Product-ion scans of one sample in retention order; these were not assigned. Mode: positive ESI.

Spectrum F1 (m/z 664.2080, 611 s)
120.0634 96
162.1116 42
198.0859 35
344.3035 51
344.3164 55
345.3135 99
346.3069 50
394.9214 40
496.2011 39
528.2583 36
553.2572 44
555.2577 45
573.8638 42
584.9922 38
618.2446 37
618.4395 38
646.3639 37
664.2173 999

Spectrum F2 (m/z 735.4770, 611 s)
177.1156 24
415.9065 37
425.1906 31
437.2007 22
529.3965 26
535.5784 23
564.4667 25
569.1495 27
570.7214 27
587.4528 30
617.3484 22
620.4065 23
643.3669 24
663.4500 31
678.3230 23
689.8901 23
718.1790 27
735.4868 999

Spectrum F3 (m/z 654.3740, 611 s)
94.8847 279
232.1338 325
240.2255 256
245.8761 267
260.1706 999
266.1503 314
377.1833 267
441.2443 267
457.2224 488
473.1786 383
536.9894 256
541.4087 383
554.2272 290
570.4183 279
582.2563 302
588.7643 279
609.1508 267
615.0992 441

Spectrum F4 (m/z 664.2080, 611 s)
103.0713 284
171.1015 284
251.1385 864
253.2051 284
329.1746 324
359.1022 446
359.6913 378
418.2133 324
465.8596 338
540.8510 607
551.3462 351
554.2529 999
554.2865 621
602.3190 540
606.2798 378
619.3715 324
628.3605 500
646.4978 446

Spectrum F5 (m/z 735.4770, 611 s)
181.1475 47
186.0985 31
232.1126 52
304.1468 36
353.1387 91
406.8560 40
446.1786 37
449.2129 36
531.3258 25
541.3231 39
554.2961 28
561.3388 27
584.9073 46
625.3639 28
639.4545 27
700.4460 40
730.3683 35
735.4826 999

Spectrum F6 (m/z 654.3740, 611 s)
71.0882 142
135.0823 142
203.0726 213
210.1528 130
260.1315 148
314.2531 237
394.2480 201
421.2750 142
457.1672 308
460.2153 231
467.2155 278
513.3674 189
517.3088 148
549.0442 183
554.9024 225
581.2611 154
623.7311 166
654.3733 999

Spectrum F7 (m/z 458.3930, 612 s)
90.0614 54
103.0572 36
119.0525 27
121.0655 43
174.1512 118
221.1442 28
271.1658 48
279.1855 45
281.1640 42
289.1666 53
316.1967 28
335.1227 35
339.3250 999
339.3459 90
340.3288 105
340.3430 166
380.3170 41
417.1810 79

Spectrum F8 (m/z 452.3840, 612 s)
82.0678 48
110.0657 35
111.0494 86
112.1138 51
128.0703 126
210.1905 39
307.7909 36
332.3326 33
353.3291 51
370.3214 33
370.3358 39
371.1540 357
371.1692 999
372.1772 82
389.3533 60
408.2263 71
411.2288 50
435.3117 35

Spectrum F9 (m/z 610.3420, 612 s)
118.0699 480
122.0710 941
191.1556 586
227.1121 250
254.1789 259
266.1135 269
289.1484 432
331.1773 365
332.2604 298
428.3744 336
441.2682 375
465.2416 999
477.1420 317
510.4114 269
528.3330 451
538.3251 394
569.3518 403
589.0334 317

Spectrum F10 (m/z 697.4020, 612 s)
103.0743 40
243.1392 46
299.0230 41
322.2531 43
357.1499 37
429.1788 40
431.8049 46
440.9829 58
453.8864 38
510.3938 41
535.1052 51
593.2035 55
597.9949 54
630.3317 43
654.6856 52
656.0194 51
658.3362 44
697.4075 999

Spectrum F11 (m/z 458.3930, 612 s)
89.0628 68
121.0649 102
133.0880 70
147.0828 50
165.0916 103
209.1201 59
247.2104 83
267.1534 63
273.1644 55
325.3048 52
335.1731 56
339.3266 999
339.3417 347
340.3300 221
346.2341 51
376.3096 54
417.3352 71
441.3279 57

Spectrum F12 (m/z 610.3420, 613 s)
143.0925 433
177.1276 289
181.0833 322
273.2616 722
361.1615 378
406.2102 433
418.1867 278
428.2677 389
437.2311 357
437.2480 555
467.2111 855
469.2614 955
497.2681 999
511.3190 366
521.0186 755
525.0806 366
592.2455 322
610.3409 973

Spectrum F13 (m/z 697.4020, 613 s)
292.2291 389
351.2490 372
371.1692 999
439.0770 440
442.0706 440
455.3399 423
528.1099 661
536.3011 881
542.9348 508
553.2773 491
585.4372 593
591.3203 372
615.9046 677
636.0339 846
662.3136 474
666.8866 457
679.4298 864
680.5708 457

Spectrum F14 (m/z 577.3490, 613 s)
161.1183 305
190.1305 585
197.1196 414
213.0402 414
310.0892 341
334.2442 329
371.1409 317
417.1264 341
417.2474 353
460.3856 317
478.2778 414
497.2619 999
519.1014 317
534.2527 439
537.2493 365
538.3068 427
560.4593 305
568.1787 341

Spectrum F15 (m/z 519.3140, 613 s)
123.1178 555
146.0988 539
155.0679 999
224.1145 587
224.2321 729
229.1603 444
281.1794 412
336.1908 539
379.1488 476
437.2279 571
438.1467 650
455.2630 539
457.3318 603
458.3430 476
460.3273 428
467.1961 576
475.3494 650
484.4337 523

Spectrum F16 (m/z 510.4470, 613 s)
130.0554 162
133.0892 216
171.0243 162
181.0005 162
181.0862 264
196.1047 243
196.1119 702
297.1635 252
297.1793 204
312.0904 228
349.7824 168
371.1756 168
387.8271 168
417.2648 162
465.3000 210
469.2074 999
470.2045 845
502.2335 216

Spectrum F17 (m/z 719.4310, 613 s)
127.0740 167
371.1540 428
371.1662 999
373.1734 216
379.6914 179
380.1116 210
406.2045 167
473.3365 204
499.1579 173
500.3695 160
511.2086 154
532.2689 253
598.3505 265
608.7535 197
614.2801 191
620.4115 272
648.2512 179
659.4195 358

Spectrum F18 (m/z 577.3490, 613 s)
149.0240 448
227.0081 999
232.9055 517
251.1248 431
312.8811 655
361.2689 431
404.2625 431
447.3312 844
448.1761 431
468.2033 775
470.1181 758
475.9511 569
478.4722 585
479.1663 465
495.1519 465
536.1108 482
536.2435 620
559.4910 620

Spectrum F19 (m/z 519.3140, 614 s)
125.1001 358
151.0728 555
154.0080 358
179.0684 345
201.1763 370
249.1269 653
265.1780 530
276.1266 370
336.2401 395
369.2872 345
405.2548 358
420.2356 999
424.7429 505
457.3206 546
457.3372 934
469.0340 345
479.2528 555
482.3580 456

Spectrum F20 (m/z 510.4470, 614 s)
89.0630 412
135.0413 247
145.1053 405
175.1123 427
196.1029 264
196.1121 999
297.1768 225
331.2473 210
350.1593 277
371.1696 412
387.1144 734
428.1487 270
452.2806 232
453.2529 427
469.2072 850
469.2276 319
469.3268 322
488.7491 315

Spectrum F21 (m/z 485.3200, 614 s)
89.0630 833
121.0678 628
129.0131 307
133.1008 512
150.1325 589
158.0705 346
177.1682 333
209.1317 384
220.9736 551
247.2180 487
283.1963 384
287.1509 371
297.1183 320
371.1782 410
404.2124 320
404.3613 435
405.2195 487
444.2379 999

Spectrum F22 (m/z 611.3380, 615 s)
105.0742 999
171.0848 500
181.1174 357
185.1105 514
215.1491 442
244.1639 357
285.1128 457
309.2091 343
319.0238 599
378.2535 357
396.2319 471
451.3141 371
489.2378 657
490.8133 899
525.0810 699
571.2124 514
571.2701 457
578.4460 371

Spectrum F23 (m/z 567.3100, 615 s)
109.1038 416
119.0917 899
157.1159 566
175.1306 433
196.9686 500
218.1013 416
273.1075 599
359.1542 516
371.1761 516
405.2956 433
453.2450 533
462.7416 982
467.2079 449
482.9565 599
496.2762 466
527.2766 466
550.4708 999
550.5046 500

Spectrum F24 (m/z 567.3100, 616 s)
89.0598 594
224.0782 825
233.1568 666
233.1829 478
243.1958 883
286.9491 999
294.2126 405
305.1682 521
328.0439 391
358.1856 637
371.1900 405
387.2693 463
456.8402 738
467.2510 362
473.3662 391
484.1545 478
549.3710 941
550.3944 608

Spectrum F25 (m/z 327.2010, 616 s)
71.0611 557
72.0545 442
100.9904 500
108.0309 461
165.0748 557
167.0950 749
179.0856 653
185.1297 403
199.1427 500
202.1473 403
209.1289 403
226.8808 845
251.1740 480
269.2311 461
286.0904 596
286.1128 557
288.2663 692
310.0934 999

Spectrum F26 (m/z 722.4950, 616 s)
85.1041 149
87.0403 113
131.0678 113
133.0864 954
165.0909 141
177.1071 336
177.1150 254
209.1232 200
211.1355 147
221.1363 113
291.2350 865
292.2381 160
335.2605 279
579.3447 193
584.2545 126
705.4877 999
706.4924 134
722.4847 212

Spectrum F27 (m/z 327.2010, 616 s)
121.1043 381
182.1470 460
189.1275 381
190.0497 342
191.0862 434
195.0847 683
195.1179 329
216.8914 329
217.1277 329
233.0741 670
259.0433 368
259.0876 999
266.0862 355
282.2814 631
284.1765 578
286.2187 500
291.0983 460
295.1249 342

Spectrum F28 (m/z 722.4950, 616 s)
87.0481 213
89.0581 229
89.0651 314
131.0706 392
133.0853 922
177.1106 391
247.2068 208
291.2300 201
291.2394 583
292.2359 172
297.1718 233
335.2559 426
397.2452 233
460.3385 276
579.3333 233
705.4766 999
706.4720 411
706.5052 226

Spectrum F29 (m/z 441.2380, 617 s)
97.0423 500
109.0767 485
138.1407 485
147.0838 367
148.0712 323
162.9557 338
204.1889 353
217.1932 323
229.0369 382
230.1183 353
270.2213 367
287.1385 412
293.1874 353
301.0663 426
307.1683 397
360.3032 485
378.1949 441
401.2814 999

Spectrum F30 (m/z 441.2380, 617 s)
97.0618 233
133.0970 244
149.0606 278
185.0095 278
230.1137 244
242.1338 311
249.1333 366
272.0794 411
287.1336 366
304.2255 244
319.1665 266
398.2867 500
400.0934 266
401.1736 244
414.2385 266
419.2363 266
424.2989 411
441.2339 999

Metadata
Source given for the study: cover crops
Preparation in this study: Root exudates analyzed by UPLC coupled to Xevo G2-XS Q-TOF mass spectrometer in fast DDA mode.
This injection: material: root exudate
Study: CoverCrop RootExudates LCMS/MS DDA
Repository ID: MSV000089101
